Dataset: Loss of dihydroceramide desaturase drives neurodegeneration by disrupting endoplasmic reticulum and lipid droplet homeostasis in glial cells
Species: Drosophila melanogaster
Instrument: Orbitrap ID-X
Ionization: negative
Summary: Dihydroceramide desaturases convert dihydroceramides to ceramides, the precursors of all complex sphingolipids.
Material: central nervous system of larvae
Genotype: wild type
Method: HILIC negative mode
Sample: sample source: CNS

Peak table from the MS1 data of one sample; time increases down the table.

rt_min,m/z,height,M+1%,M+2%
14.33,125.036,3.5e3,-,-
14.33,216.922,2.7e3,-,-
14.33,165.067,2.0e3,-,-
14.36,89.024,4.3e3,-,-
14.36,107.934,2.6e3,-,-
14.36,154.960,1.9e3,-,-
14.39,124.040,5.2e3,-,-
14.39,94.030,4.4e3,-,-
14.39,108.020,3.0e3,-,-
14.39,171.103,3.0e3,-,-
14.39,108.045,3.0e3,-,-
14.39,129.019,3.0e3,-,-
14.39,120.057,2.8e3,-,-
14.39,120.972,2.7e3,-,-
14.39,142.041,2.2e3,-,-
14.39,134.061,2.1e3,-,-
14.42,130.087,2.2e4,-,-
14.42,89.024,2.2e4,3,-
14.42,113.036,2.0e4,-,-
14.42,68.014,2.0e4,-,-
14.42,82.030,1.9e4,-,-
14.42,74.994,7.2e3,-,-
14.42,142.051,6.6e3,-,-
14.42,112.052,6.1e3,-,-
14.42,78.959,5.5e3,-,-
14.42,107.025,5.3e3,-,-
14.42,138.031,4.5e3,-,-
14.42,112.004,4.4e3,-,-
14.42,137.036,4.2e3,-,-
14.42,114.936,4.1e3,-,-
14.42,86.025,3.8e3,-,-
14.42,85.029,3.7e3,-,-
14.42,125.900,3.7e3,-,-
14.42,98.967,3.7e3,-,-
14.42,106.041,3.5e3,-,-
14.42,76.970,3.3e3,-,-
14.42,110.025,3.3e3,-,-
14.42,136.040,3.3e3,-,-
14.42,166.957,3.1e3,-,-
14.42,150.989,3.0e3,-,-
14.42,105.046,2.9e3,-,-
14.42,118.009,2.7e3,-,-
14.42,67.030,2.7e3,-,-
14.42,158.950,2.5e3,-,-
14.42,144.057,2.4e3,-,-
14.42,138.935,2.1e3,-,-
14.42,154.026,2.1e3,-,-
14.42,145.050,2.0e3,-,-
14.42,101.061,2.0e3,-,-
14.42,132.057,1.9e3,-,-
14.42,96.045,1.9e3,-,-
14.42,94.001,1.9e3,-,-
14.42,116.959,1.9e3,-,-
14.45,173.495,4.0e3,-,-
14.45,133.041,3.4e3,-,-
14.45,129.056,3.4e3,-,-
14.45,151.051,2.3e3,-,-
14.45,127.015,2.2e3,-,-
14.45,125.024,2.1e3,-,-
14.45,154.959,1.9e3,-,-
14.45,73.029,1.8e3,-,-
14.49,111.056,3.6e3,-,-
14.49,122.036,1.9e3,-,-
14.52,95.980,4.6e3,-,-
14.52,154.026,1.9e3,-,-
14.55,91.030,1.7e4,7,-
14.55,173.494,4.6e3,-,-
14.58,94.980,2.3e4,-,-
14.58,130.087,2.1e4,-,-
14.58,134.047,1.0e4,-,-
14.58,157.052,9.3e3,-,-
14.58,157.123,4.3e3,-,-
14.58,138.031,4.2e3,-,-
14.58,111.056,3.7e3,-,-
14.58,112.040,3.5e3,-,-
14.58,133.041,3.1e3,-,-
14.58,108.020,2.4e3,-,-
14.58,107.050,2.4e3,-,-
14.58,166.957,2.3e3,-,-
14.58,150.056,2.2e3,-,-
14.58,154.960,2.1e3,-,-
14.62,76.970,2.8e3,-,-
14.62,118.041,2.8e3,-,-
14.62,130.041,2.6e3,-,-
14.62,120.057,2.5e3,-,-
14.62,144.020,2.3e3,-,-
14.62,283.259,2.2e3,-,-
14.65,78.959,4.7e3,-,-
14.65,148.052,2.8e3,-,-
14.65,115.051,2.5e3,-,-
14.65,187.097,2.3e3,-,-
14.65,105.046,2.1e3,-,-
14.65,125.024,2.1e3,-,-
14.68,106.041,4.9e3,-,-
14.68,117.019,4.8e3,-,-
14.68,107.934,3.3e3,-,-
14.68,110.025,2.9e3,-,-
14.68,171.103,2.8e3,-,-
14.68,127.015,2.4e3,-,-
14.71,94.980,2.2e4,-,-
14.71,116.928,1.9e4,-,-
14.71,194.906,4.9e3,-,-
14.71,116.025,3.3e3,-,-
14.71,139.051,2.5e3,-,-
14.71,142.041,2.1e3,-,-
14.71,113.024,2.0e3,-,-
14.71,148.061,1.9e3,-,-
14.71,136.077,1.8e3,-,-
14.75,74.024,6.1e3,-,-
14.75,120.972,2.3e3,-,-
14.75,157.087,1.9e3,-,-
14.75,73.029,1.9e3,-,-
14.78,93.008,2.4e4,-,-
14.78,88.040,9.5e3,-,-
14.78,83.024,6.8e3,-,-
14.78,114.936,5.0e3,-,-
14.78,158.036,2.8e3,-,-
14.81,86.025,3.7e3,-,-
14.81,108.020,2.5e3,-,-
14.81,94.001,2.5e3,-,-
14.81,120.056,2.3e3,-,-
14.84,82.030,1.6e4,5,4
14.84,132.020,5.2e3,-,-
14.84,138.031,4.5e3,-,-
14.84,129.056,3.6e3,-,-
14.84,129.019,3.0e3,-,-
14.84,122.025,2.5e3,-,-
14.84,93.035,2.5e3,-,-
14.84,132.056,2.1e3,-,-
14.87,89.024,2.0e4,-,-
14.87,68.014,1.8e4,-,-
14.87,74.994,6.5e3,-,-
14.87,68.013,5.2e3,-,-
14.87,89.024,4.5e3,-,-
14.87,88.004,3.6e3,-,-
14.87,127.051,3.1e3,-,-
14.87,112.040,3.1e3,-,-
14.87,94.030,2.9e3,-,-
14.87,144.020,2.5e3,-,-
14.87,105.046,2.1e3,-,-
14.87,101.036,2.0e3,-,-
14.87,113.024,1.9e3,-,-
14.91,96.960,4.2e3,-,-
14.91,96.009,3.9e3,-,-
14.91,85.029,3.6e3,-,-
14.91,118.041,3.3e3,-,-
14.91,112.004,3.1e3,-,-
14.91,143.035,3.1e3,-,-
14.91,116.934,2.8e3,-,-
14.91,166.957,2.8e3,-,-
14.91,191.020,2.1e3,-,-
14.91,81.046,2.1e3,-,-
14.91,108.045,2.1e3,-,-
14.91,94.001,2.0e3,-,-
14.94,102.056,4.9e3,-,-
14.94,107.934,4.2e3,-,-
14.94,111.056,3.7e3,-,-
14.94,120.057,3.2e3,-,-
14.94,175.960,3.2e3,-,-
14.94,123.056,3.1e3,-,-
14.94,107.050,2.7e3,-,-
14.97,134.047,1.1e4,-,-
14.97,74.024,5.8e3,-,-
14.97,110.025,3.1e3,-,-
14.97,118.009,2.6e3,-,-
14.97,142.041,2.6e3,-,-
14.97,93.035,2.3e3,-,-
14.97,151.051,2.2e3,-,-
14.97,148.061,2.0e3,-,-
14.97,157.087,2.0e3,-,-
14.97,146.025,1.8e3,-,-
15.00,130.087,2.1e4,-,-
15.00,97.040,7.2e3,-,-
15.00,173.495,4.0e3,-,-
15.00,112.004,3.4e3,-,-
15.00,125.035,3.4e3,-,-
15.00,130.041,3.3e3,-,-
15.00,144.057,2.8e3,-,-
15.00,194.869,2.6e3,-,-
15.00,135.056,2.2e3,-,-
15.00,143.108,1.9e3,-,-
15.00,185.082,1.9e3,-,-
15.00,127.897,1.9e3,-,-
15.04,115.040,3.3e3,-,-
15.04,103.015,3.0e3,-,-
15.04,158.036,2.7e3,-,-
15.04,115.051,2.4e3,-,-
15.04,67.030,2.3e3,-,-
15.04,187.097,2.2e3,-,-
15.07,94.030,3.5e3,-,-
15.07,96.009,3.4e3,-,-
15.07,141.030,3.2e3,-,-
15.07,76.970,3.1e3,-,-
15.10,138.031,5.0e3,-,-
15.10,136.040,3.7e3,-,-
15.10,148.052,3.5e3,-,-
15.10,171.103,3.1e3,-,-
15.10,158.950,2.3e3,-,-
15.10,113.024,2.1e3,-,-
15.13,74.025,2.2e4,-,-
